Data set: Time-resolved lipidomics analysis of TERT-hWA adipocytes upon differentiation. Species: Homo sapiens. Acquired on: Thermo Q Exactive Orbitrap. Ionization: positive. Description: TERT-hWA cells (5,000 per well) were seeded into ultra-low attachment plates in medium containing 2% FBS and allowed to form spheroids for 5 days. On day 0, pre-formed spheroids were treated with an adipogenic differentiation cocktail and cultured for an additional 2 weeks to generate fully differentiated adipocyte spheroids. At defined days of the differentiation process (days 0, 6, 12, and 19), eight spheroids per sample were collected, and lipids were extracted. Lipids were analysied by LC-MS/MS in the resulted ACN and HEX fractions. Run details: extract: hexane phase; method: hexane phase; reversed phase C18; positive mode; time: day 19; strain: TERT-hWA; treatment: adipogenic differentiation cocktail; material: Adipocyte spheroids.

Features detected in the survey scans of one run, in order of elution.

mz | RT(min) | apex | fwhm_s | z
931.7584 | 18.35 | 5.5e4 | 22 | -
478.1786 | 18.35 | 5.3e4 | 51 | -
409.3721 | 18.40 | 5.9e4 | 41 | -
666.6863 | 18.44 | 5.4e4 | 22 | -
646.4587 | 18.44 | 4.9e4 | 14 | -
380.2797 | 18.49 | 6.4e4 | 46 | -
262.1651 | 18.49 | 5.4e4 | 49 | -
268.1754 | 18.49 | 4.7e4 | 35 | -
925.7258 | 18.53 | 2.0e5 | 16 | 1
761.6063 | 18.53 | 1.5e5 | 19 | 1
281.1651 | 18.53 | 6.9e4 | 54 | -
301.1619 | 18.53 | 5.8e4 | 218 | -
284.9103 | 18.58 | 2.4e5 | 513 | -
515.8921 | 18.58 | 1.4e5 | 57 | -
431.9177 | 18.58 | 7.9e4 | 543 | -
384.2079 | 18.58 | 6.8e4 | 35 | -
470.2458 | 18.58 | 6.4e4 | 54 | -
322.2225 | 18.58 | 4.6e4 | 46 | -
853.6690 | 18.62 | 2.1e5 | 16 | 1
709.5165 | 18.62 | 7.4e4 | 40 | -
271.2268 | 18.62 | 6.4e4 | 59 | -
300.8955 | 18.62 | 5.1e4 | 38 | -
448.3508 | 18.62 | 4.6e4 | 32 | -
692.8353 | 18.67 | 2.0e5 | 516 | -
583.8796 | 18.67 | 1.5e5 | 250 | -
770.8516 | 18.67 | 1.2e5 | 505 | -
577.5393 | 18.67 | 1.0e5 | 41 | -
684.8036 | 18.67 | 7.4e4 | 685 | -
350.9873 | 18.67 | 6.6e4 | 43 | -
974.8128 | 18.67 | 5.9e4 | 49 | -
470.8125 | 18.67 | 5.5e4 | 32 | -
582.5940 | 18.67 | 5.1e4 | 11 | -
269.1363 | 18.71 | 6.7e4 | 32 | -
284.9934 | 18.71 | 5.9e4 | 46 | -
272.2222 | 18.71 | 4.9e4 | 35 | -
408.9170 | 18.71 | 4.8e4 | 49 | -
439.8724 | 18.71 | 4.3e4 | 22 | -
447.9045 | 18.76 | 1.8e5 | 511 | -
573.8504 | 18.76 | 8.5e4 | 49 | -
256.8507 | 18.76 | 8.3e4 | 239 | -
384.3474 | 18.76 | 5.0e4 | 16 | -
557.4454 | 18.76 | 4.8e4 | 38 | -
548.8289 | 18.80 | 1.0e5 | 57 | -
890.6731 | 18.80 | 8.9e4 | 11 | -
425.2151 | 18.80 | 8.3e4 | 41 | -
348.9903 | 18.80 | 7.7e4 | 35 | -
567.3217 | 18.80 | 7.3e4 | 43 | -
344.1047 | 18.80 | 7.1e4 | 572 | -
349.0604 | 18.80 | 6.1e4 | 11 | -
299.1467 | 18.80 | 6.0e4 | 46 | -
400.8279 | 18.80 | 5.9e4 | 32 | -
267.1206 | 18.80 | 5.3e4 | 19 | -
389.2541 | 18.80 | 5.0e4 | 19 | -
634.8767 | 18.85 | 2.8e5 | 519 | -
1072.7408 | 18.85 | 2.4e5 | 13 | 1
422.8820 | 18.85 | 2.0e5 | 51 | -
478.8442 | 18.85 | 1.9e5 | 51 | -
587.5492 | 18.85 | 1.3e5 | 35 | -
351.2433 | 18.85 | 8.6e4 | 40 | -
286.9073 | 18.85 | 8.0e4 | 54 | -
276.8786 | 18.85 | 6.3e4 | 43 | -
604.7907 | 18.85 | 5.9e4 | 24 | -
752.7915 | 18.85 | 5.8e4 | 41 | -
427.8470 | 18.85 | 5.1e4 | 22 | -
538.8003 | 18.85 | 4.6e4 | 24 | -
359.8591 | 18.85 | 4.6e4 | 16 | -
255.0589 | 18.89 | 1.9e5 | 38 | -
393.2977 | 18.89 | 1.7e5 | 38 | 1
351.0996 | 18.89 | 1.4e5 | 32 | -
311.9291 | 18.89 | 1.4e5 | 62 | -
685.4363 | 18.89 | 1.3e5 | 40 | 1
559.5181 | 18.89 | 1.3e5 | 38 | 1
480.8412 | 18.89 | 1.2e5 | 309 | -
801.6385 | 18.89 | 1.0e5 | 13 | -
325.2206 | 18.89 | 8.8e4 | 46 | -
301.9005 | 18.89 | 7.7e4 | 41 | -
372.1361 | 18.89 | 7.6e4 | 49 | -
469.3296 | 18.89 | 7.3e4 | 27 | -
481.2847 | 18.89 | 7.1e4 | 32 | -
468.8155 | 18.89 | 6.3e4 | 27 | -
271.1154 | 18.89 | 6.0e4 | 43 | -
313.1620 | 18.89 | 5.5e4 | 49 | -
293.1733 | 18.89 | 5.4e4 | 100 | -
927.7418 | 18.94 | 2.5e5 | 16 | 1
576.5357 | 18.94 | 2.4e5 | 43 | -
410.8565 | 18.94 | 2.3e5 | 49 | -
553.4601 | 18.94 | 1.7e5 | 30 | 1
441.2981 | 18.94 | 1.7e5 | 40 | -
317.1151 | 18.94 | 1.3e5 | 38 | -
863.7115 | 18.94 | 1.2e5 | 19 | 1
261.1101 | 18.94 | 8.3e4 | 500 | -
378.9006 | 18.94 | 7.8e4 | 704 | -
616.8166 | 18.94 | 7.5e4 | 51 | -
267.1579 | 18.94 | 6.4e4 | 40 | -
709.8255 | 18.94 | 6.4e4 | 470 | -
450.3584 | 18.94 | 5.9e4 | 38 | -
536.8035 | 18.94 | 5.1e4 | 22 | -
859.7578 | 18.98 | 1.1e5 | 32 | -
641.8378 | 18.98 | 7.8e4 | 57 | -
651.8673 | 18.98 | 7.6e4 | 505 | -
264.9284 | 18.98 | 6.9e4 | 43 | -
422.3267 | 18.98 | 6.7e4 | 43 | -
351.5777 | 18.98 | 6.5e4 | 62 | -
385.2924 | 18.98 | 5.0e4 | 30 | -
420.9685 | 18.98 | 4.9e4 | 16 | -
514.8763 | 18.98 | 4.8e4 | 27 | -
272.9413 | 18.98 | 4.8e4 | 35 | -
990.2820 | 19.03 | 1.2e5 | 11 | -
754.6934 | 19.03 | 1.0e5 | 43 | -
363.1719 | 19.03 | 1.0e5 | 519 | -
305.2527 | 19.03 | 7.7e4 | 38 | -
252.9974 | 19.03 | 6.9e4 | 304 | -
251.1275 | 19.03 | 5.5e4 | 38 | -
925.8044 | 19.07 | 2.8e5 | 13 | 1
884.7703 | 19.07 | 1.5e5 | 16 | -
363.9300 | 19.07 | 7.4e4 | 524 | -
366.2640 | 19.07 | 6.6e4 | 159 | -
400.2976 | 19.07 | 5.8e4 | 51 | -
319.2841 | 19.07 | 5.3e4 | 16 | -
492.4053 | 19.12 | 2.6e5 | 266 | -
909.6682 | 19.12 | 2.6e5 | 11 | -
987.6818 | 19.12 | 2.1e5 | 11 | 1
1055.6710 | 19.12 | 1.9e5 | 11 | 1
962.8380 | 19.12 | 1.8e5 | 11 | 1
950.7992 | 19.12 | 1.3e5 | 11 | -
936.6896 | 19.12 | 1.2e5 | 11 | -
583.3780 | 19.12 | 1.0e5 | 46 | -
762.8207 | 19.12 | 4.7e4 | 35 | -
1123.6548 | 19.16 | 9.8e4 | 11 | -
313.2354 | 19.16 | 8.1e4 | 213 | -
497.4248 | 19.16 | 5.5e4 | 40 | -
409.3722 | 19.25 | 8.8e4 | 366 | -
304.2998 | 19.25 | 8.4e4 | 38 | -
324.2746 | 19.29 | 2.2e5 | 194 | -
1019.6234 | 19.29 | 2.1e5 | 19 | 1
951.6396 | 19.29 | 1.9e5 | 27 | -
764.6699 | 19.29 | 1.3e5 | 19 | -
252.1889 | 19.29 | 1.3e5 | 1125 | -
328.3575 | 19.29 | 1.3e5 | 1310 | -
256.1754 | 19.29 | 9.9e4 | 110 | -
453.3984 | 19.29 | 8.9e4 | 1108 | -
278.1316 | 19.29 | 6.6e4 | 16 | -
314.2688 | 19.34 | 2.5e5 | 67 | -
1097.6468 | 19.34 | 2.3e5 | 22 | -
925.7873 | 19.34 | 2.3e5 | 13 | -
395.3563 | 19.34 | 1.5e5 | 309 | -
311.2575 | 19.34 | 1.4e5 | 22 | -
352.3054 | 19.34 | 1.2e5 | 75 | -
284.2667 | 19.34 | 1.0e5 | 972 | -
258.1697 | 19.34 | 6.8e4 | 30 | -
298.2452 | 19.34 | 6.4e4 | 24 | -
308.2797 | 19.38 | 2.8e5 | 1047 | -
700.6298 | 19.38 | 2.0e5 | 16 | -
291.2531 | 19.38 | 1.9e5 | 1100 | -
577.5196 | 19.38 | 1.3e5 | 16 | -
263.0812 | 19.38 | 9.6e4 | 46 | -
385.7756 | 19.38 | 7.7e4 | 86 | -
273.1389 | 19.38 | 7.4e4 | 810 | -
935.6463 | 19.43 | 2.8e5 | 14 | -
858.7554 | 19.43 | 2.6e5 | 54 | -
795.6273 | 19.43 | 2.0e5 | 14 | -
309.2274 | 19.43 | 1.7e5 | 1063 | -
527.4353 | 19.43 | 1.2e5 | 261 | -
272.2583 | 19.43 | 6.2e4 | 70 | -
777.6933 | 19.47 | 3.0e5 | 11 | -
857.6374 | 19.47 | 2.8e5 | 14 | -
869.6729 | 19.47 | 2.0e5 | 16 | -
290.2843 | 19.47 | 9.0e4 | 237 | -
368.2647 | 19.47 | 7.5e4 | 35 | -
1003.6435 | 19.52 | 1.6e5 | 16 | -
852.7978 | 19.56 | 2.2e5 | 16 | -
825.7739 | 19.56 | 1.2e5 | 11 | -
838.7796 | 19.56 | 1.2e5 | 19 | -
846.8214 | 19.56 | 1.2e5 | 11 | -
285.2424 | 19.56 | 7.2e4 | 232 | -
916.8304 | 19.61 | 1.5e5 | 19 | 1
920.7020 | 19.61 | 1.2e5 | 14 | -
495.4404 | 19.61 | 9.9e4 | 11 | -
876.7159 | 19.61 | 8.6e4 | 11 | -
556.4948 | 19.61 | 7.6e4 | 24 | -
777.8114 | 19.61 | 6.4e4 | 38 | -
377.3261 | 19.61 | 5.7e4 | 108 | -
560.4234 | 19.66 | 8.8e4 | 634 | -
646.4589 | 19.66 | 6.5e4 | 22 | -
268.1754 | 19.66 | 5.6e4 | 46 | -
582.5103 | 19.70 | 1.1e5 | 54 | -
881.6987 | 19.70 | 9.3e4 | 27 | -
378.9002 | 19.70 | 8.0e4 | 43 | -
363.9295 | 19.70 | 7.8e4 | 65 | -
448.3505 | 19.70 | 6.5e4 | 46 | -
422.2904 | 19.70 | 6.2e4 | 22 | -
719.8544 | 19.70 | 6.1e4 | 35 | -
943.7154 | 19.74 | 1.8e5 | 13 | 1
490.8692 | 19.74 | 1.4e5 | 46 | -
778.7301 | 19.74 | 7.1e4 | 11 | -
299.1464 | 19.74 | 6.2e4 | 32 | -
702.8641 | 19.79 | 2.0e5 | 594 | -
431.9172 | 19.79 | 7.8e4 | 48 | -
335.2210 | 19.79 | 6.4e4 | 46 | -
469.3290 | 19.79 | 5.9e4 | 19 | -
422.8818 | 19.83 | 1.8e5 | 48 | -
311.9290 | 19.83 | 1.5e5 | 46 | -
393.2976 | 19.83 | 1.4e5 | 27 | -
437.8752 | 19.83 | 1.3e5 | 40 | -
824.6808 | 19.83 | 1.1e5 | 35 | -
828.8075 | 19.83 | 9.9e4 | 40 | -
416.3739 | 19.83 | 9.3e4 | 377 | -
326.2541 | 19.83 | 7.5e4 | 1178 | -
684.8040 | 19.83 | 7.3e4 | 46 | -
286.9071 | 19.83 | 6.9e4 | 46 | -
284.9932 | 19.83 | 6.5e4 | 29 | -
264.9282 | 19.83 | 6.4e4 | 46 | -
818.7795 | 19.83 | 5.7e4 | 24 | -
293.1733 | 19.83 | 5.1e4 | 27 | -
310.9127 | 19.83 | 5.1e4 | 35 | -
301.1615 | 19.83 | 4.7e4 | 16 | -
797.6642 | 19.88 | 3.0e5 | 38 | 1
284.9099 | 19.88 | 2.4e5 | 46 | -
358.2010 | 19.88 | 2.3e5 | 40 | -
410.8562 | 19.88 | 2.0e5 | 38 | -
692.8347 | 19.88 | 2.0e5 | 59 | -
299.1100 | 19.88 | 1.7e5 | 46 | -
412.8531 | 19.88 | 1.4e5 | 38 | -
770.8504 | 19.88 | 1.2e5 | 54 | -
917.6988 | 19.88 | 1.2e5 | 11 | -
369.8875 | 19.88 | 1.1e5 | 40 | -
344.8656 | 19.88 | 1.1e5 | 38 | -
317.1148 | 19.88 | 1.1e5 | 27 | -
386.1516 | 19.88 | 8.9e4 | 828 | -
380.2794 | 19.88 | 8.4e4 | 38 | -
548.8283 | 19.88 | 8.4e4 | 32 | -
261.1099 | 19.88 | 7.8e4 | 38 | -
348.9902 | 19.88 | 6.6e4 | 19 | -
384.2075 | 19.88 | 6.4e4 | 21 | -
974.8086 | 19.88 | 6.3e4 | 38 | -
320.3156 | 19.88 | 5.7e4 | 46 | -
504.3618 | 19.88 | 5.5e4 | 29 | -
372.1359 | 19.88 | 5.3e4 | 11 | -
569.4331 | 19.92 | 2.5e5 | 27 | 1
576.5349 | 19.92 | 1.8e5 | 38 | 1
478.8437 | 19.92 | 1.7e5 | 40 | -
255.0586 | 19.92 | 1.5e5 | 32 | -
515.8916 | 19.92 | 1.4e5 | 43 | -
553.4597 | 19.92 | 1.2e5 | 27 | -
614.8187 | 19.92 | 1.1e5 | 40 | -
351.0991 | 19.92 | 1.1e5 | 29 | -
480.8410 | 19.92 | 1.0e5 | 35 | -
505.8629 | 19.92 | 9.9e4 | 35 | -
626.8435 | 19.92 | 8.7e4 | 43 | -
256.8504 | 19.92 | 7.6e4 | 38 | -
616.8150 | 19.92 | 7.2e4 | 29 | -
332.2792 | 19.92 | 7.0e4 | 48 | -
350.9869 | 19.92 | 6.9e4 | 19 | -
813.6396 | 19.92 | 6.4e4 | 19 | -
271.1151 | 19.92 | 6.2e4 | 19 | -
270.9776 | 19.92 | 5.9e4 | 46 | -
400.8274 | 19.92 | 5.8e4 | 21 | -
468.8150 | 19.92 | 5.3e4 | 11 | -
427.8464 | 19.92 | 4.9e4 | 13 | -
829.6685 | 19.97 | 2.6e5 | 16 | 1
429.2402 | 19.97 | 2.1e5 | 32 | 1
447.9039 | 19.97 | 2.0e5 | 43 | -
546.8310 | 19.97 | 1.6e5 | 43 | -
342.8686 | 19.97 | 1.5e5 | 43 | -
309.2036 | 19.97 | 1.4e5 | 38 | -
441.2975 | 19.97 | 1.4e5 | 38 | -
685.4369 | 19.97 | 1.1e5 | 32 | -
559.5172 | 19.97 | 1.0e5 | 29 | -
372.0659 | 19.97 | 1.0e5 | 40 | -
558.8573 | 19.97 | 1.0e5 | 40 | -
708.5105 | 19.97 | 1.0e5 | 43 | -
374.0629 | 19.97 | 9.5e4 | 38 | -
587.5484 | 19.97 | 8.5e4 | 29 | -
301.9002 | 19.97 | 7.2e4 | 29 | -
450.3577 | 19.97 | 6.1e4 | 19 | -
269.1361 | 19.97 | 6.1e4 | 24 | -
465.3770 | 19.97 | 5.2e4 | 43 | -
594.6024 | 19.97 | 5.1e4 | 24 | -
379.9163 | 20.01 | 1.9e5 | 54 | -
760.8225 | 20.01 | 1.4e5 | 48 | -
358.2502 | 20.01 | 9.5e4 | 38 | -
771.6491 | 20.01 | 7.8e4 | 35 | -
750.7941 | 20.01 | 7.8e4 | 38 | -
573.8502 | 20.01 | 7.7e4 | 32 | -
425.2145 | 20.01 | 7.3e4 | 35 | -
414.1827 | 20.01 | 7.2e4 | 43 | -
265.1799 | 20.01 | 6.3e4 | 56 | -
709.8264 | 20.01 | 6.3e4 | 32 | -
276.8783 | 20.01 | 6.3e4 | 21 | -
638.6566 | 20.01 | 5.9e4 | 35 | -
557.4456 | 20.01 | 5.5e4 | 16 | -
945.7310 | 20.06 | 2.5e5 | 16 | 1
682.8068 | 20.06 | 1.1e5 | 46 | -
274.8812 | 20.06 | 8.8e4 | 35 | -
315.1779 | 20.06 | 7.5e4 | 43 | -
322.1860 | 20.06 | 7.4e4 | 51 | -
422.3261 | 20.06 | 7.3e4 | 29 | -
366.2637 | 20.06 | 7.1e4 | 56 | -
446.8876 | 20.06 | 6.8e4 | 38 | -
651.8675 | 20.06 | 6.8e4 | 40 | -
470.2455 | 20.06 | 6.2e4 | 29 | -
406.2799 | 20.06 | 6.1e4 | 32 | -
567.3218 | 20.06 | 5.7e4 | 21 | -
952.8314 | 20.10 | 1.7e5 | 13 | 1
787.6782 | 20.10 | 1.3e5 | 11 | -
475.4146 | 20.10 | 8.7e4 | 54 | -
281.1651 | 20.10 | 7.2e4 | 67 | -
694.8307 | 20.10 | 6.8e4 | 43 | -
359.2046 | 20.10 | 6.7e4 | 35 | -
313.1618 | 20.10 | 6.5e4 | 54 | -
272.9410 | 20.10 | 5.9e4 | 29 | -
930.8476 | 20.15 | 2.9e5 | 16 | 1
916.8327 | 20.15 | 2.6e5 | 13 | 1
478.3893 | 20.15 | 1.9e5 | 59 | -
937.6995 | 20.15 | 1.1e5 | 11 | -
603.5343 | 20.15 | 9.4e4 | 14 | -
990.8710 | 20.15 | 8.6e4 | 11 | -
626.2363 | 20.15 | 6.3e4 | 38 | -
338.2687 | 20.15 | 5.8e4 | 40 | -
268.2120 | 20.19 | 1.8e5 | 913 | -
875.7175 | 20.19 | 1.8e5 | 13 | -
750.5590 | 20.19 | 9.1e4 | 43 | 1
340.9286 | 20.19 | 8.2e4 | 40 | -
252.9970 | 20.19 | 7.3e4 | 67 | -
400.2969 | 20.19 | 6.4e4 | 51 | -
262.1648 | 20.19 | 6.0e4 | 29 | -
429.3183 | 20.19 | 5.6e4 | 46 | -
283.1748 | 20.19 | 5.2e4 | 13 | -
513.4190 | 20.24 | 7.7e4 | 48 | -
274.1709 | 20.24 | 7.0e4 | 51 | -
385.7750 | 20.24 | 5.9e4 | 54 | -
853.8098 | 20.28 | 1.2e5 | 13 | -
644.4952 | 20.28 | 9.2e4 | 788 | -
332.2059 | 20.28 | 7.4e4 | 54 | -
849.5912 | 20.33 | 2.4e5 | 11 | -
979.6674 | 20.33 | 2.1e5 | 19 | 1
1125.6724 | 20.33 | 2.1e5 | 16 | 1
1047.6559 | 20.33 | 2.1e5 | 16 | 1
848.9980 | 20.33 | 1.6e5 | 13 | -
950.8176 | 20.33 | 1.5e5 | 16 | 1
554.1766 | 20.33 | 1.2e5 | 791 | -
1193.6668 | 20.33 | 1.0e5 | 11 | -
381.3405 | 20.33 | 8.6e4 | 156 | -
286.2009 | 20.33 | 8.3e4 | 27 | -
271.2270 | 20.33 | 7.8e4 | 778 | -
462.1467 | 20.33 | 7.6e4 | 148 | -
848.5668 | 20.37 | 2.4e5 | 13 | 3
952.8160 | 20.37 | 2.4e5 | 16 | 1
336.3109 | 20.37 | 1.8e5 | 797 | -
805.7112 | 20.37 | 1.2e5 | 11 | -
850.5761 | 20.37 | 9.5e4 | 11 | -
422.2901 | 20.37 | 9.1e4 | 11 | -
912.8021 | 20.37 | 8.9e4 | 29 | -
1006.6937 | 20.37 | 7.9e4 | 13 | -
257.0993 | 20.37 | 7.2e4 | 35 | -
857.8277 | 20.42 | 2.1e5 | 19 | -
562.3663 | 20.42 | 2.0e5 | 974 | 1
344.2279 | 20.42 | 1.2e5 | 748 | -
1115.6497 | 20.42 | 1.1e5 | 13 | -
328.2479 | 20.42 | 6.6e4 | 54 | -
570.5471 | 20.46 | 9.9e4 | 11 | -
300.2168 | 20.46 | 7.6e4 | 283 | -
303.2890 | 20.46 | 5.9e4 | 38 | -
368.2643 | 20.46 | 5.7e4 | 30 | -
333.3000 | 20.51 | 1.2e5 | 848 | -
916.8310 | 20.51 | 8.4e4 | 19 | -
362.2258 | 20.51 | 8.2e4 | 40 | -
355.2885 | 20.51 | 7.1e4 | 27 | -
434.7803 | 20.51 | 6.8e4 | 43 | -
844.7349 | 20.51 | 6.8e4 | 19 | -
278.1314 | 20.51 | 6.0e4 | 22 | -
1099.6610 | 20.55 | 1.9e5 | 16 | 1
313.2738 | 20.55 | 1.6e5 | 810 | -
827.6285 | 20.55 | 1.6e5 | 22 | -
953.6554 | 20.55 | 1.5e5 | 16 | 1
658.5106 | 20.55 | 1.0e5 | 788 | -
1167.6463 | 20.55 | 9.7e4 | 11 | -
893.7949 | 20.55 | 9.1e4 | 11 | -
516.4265 | 20.55 | 7.6e4 | 22 | -
295.2115 | 20.55 | 6.7e4 | 156 | -
384.3469 | 20.55 | 6.3e4 | 40 | -
332.3308 | 20.55 | 5.7e4 | 33 | -
364.3423 | 20.60 | 2.1e5 | 1151 | -
1021.6394 | 20.60 | 1.8e5 | 16 | -
760.2214 | 20.60 | 1.1e5 | 737 | -
713.5580 | 20.60 | 1.1e5 | 16 | -
255.1957 | 20.60 | 1.1e5 | 1020 | -
1089.6320 | 20.60 | 1.0e5 | 11 | -
274.1645 | 20.60 | 7.2e4 | 24 | -
252.1806 | 20.60 | 7.1e4 | 84 | -
258.1701 | 20.60 | 6.9e4 | 22 | -
405.2631 | 20.60 | 6.3e4 | 22 | -
285.2980 | 20.60 | 6.0e4 | 54 | -
298.2455 | 20.60 | 5.9e4 | 19 | -
332.9988 | 20.60 | 5.8e4 | 24 | -
308.2066 | 20.60 | 5.2e4 | 35 | -
306.2427 | 20.64 | 1.2e5 | 447 | -
283.1902 | 20.64 | 1.1e5 | 254 | -
379.2516 | 20.64 | 1.0e5 | 35 | -
377.3261 | 20.64 | 9.7e4 | 97 | -
